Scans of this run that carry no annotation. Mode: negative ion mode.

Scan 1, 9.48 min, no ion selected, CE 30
strong (>30%): 59.014 217.004
medium (5-30%): 60.011 96.974 112.988 144.981 158.919 202.987 311.138 558.919

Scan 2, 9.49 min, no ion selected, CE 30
strong (>30%): 59.015 112.983 156.986 173.017 676.791
medium (5-30%): 174.988 216.993 311.142 558.891 692.754

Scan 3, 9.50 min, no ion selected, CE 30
strong (>30%): 59.013 96.974 112.985 311.133 662.275 709.778
medium (5-30%): 156.982 158.917 217.014 676.781

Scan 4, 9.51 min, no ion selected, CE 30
strong (>30%): 59.014 158.924 311.128 676.799 709.761
medium (5-30%): 96.966 112.984 661.778 677.295 706.298

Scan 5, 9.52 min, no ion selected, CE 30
strong (>30%): 59.014 96.970 112.987 156.988 311.134 661.784 676.793 677.287 678.274 709.768

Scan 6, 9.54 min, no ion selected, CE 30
strong (>30%): 59.013 112.981 156.983 311.136 312.132 662.274 677.771 709.769 710.282
medium (5-30%): 96.971

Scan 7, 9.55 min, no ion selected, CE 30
strong (>30%): 59.014 156.980 216.994 311.142 558.913 677.806 732.300
medium (5-30%): 102.958 141.021 173.010

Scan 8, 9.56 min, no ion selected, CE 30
strong (>30%): 59.015 102.954 156.994
medium (5-30%): 78.958 96.974 112.992 141.017 142.993 173.010 188.970

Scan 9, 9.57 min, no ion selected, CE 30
strong (>30%): 59.013 112.985 156.985 174.992 217.004
medium (5-30%): 92.926 127.006 158.928 173.013 311.148

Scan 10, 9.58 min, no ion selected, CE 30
strong (>30%): 59.014 216.997
medium (5-30%): 92.935 102.952 112.974 134.867 173.008 203.045 505.996 558.941

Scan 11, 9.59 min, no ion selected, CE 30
strong (>30%): 59.013 112.983 217.002
medium (5-30%): 78.965 102.953 126.990 156.975 174.990 311.136 558.920

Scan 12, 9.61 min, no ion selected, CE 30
strong (>30%): 59.012 102.958 112.984 217.013
medium (5-30%): 71.049 73.035 126.997 158.929 173.011 558.888

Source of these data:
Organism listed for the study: Drosophila melanogaster
Mass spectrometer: Waters Xevo QTofMS
This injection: strain: w1118; sex: male; genotype: wild-type
Data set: Metabolomic analysis of lipt2 mutants in drosophila melanogaster
Accession: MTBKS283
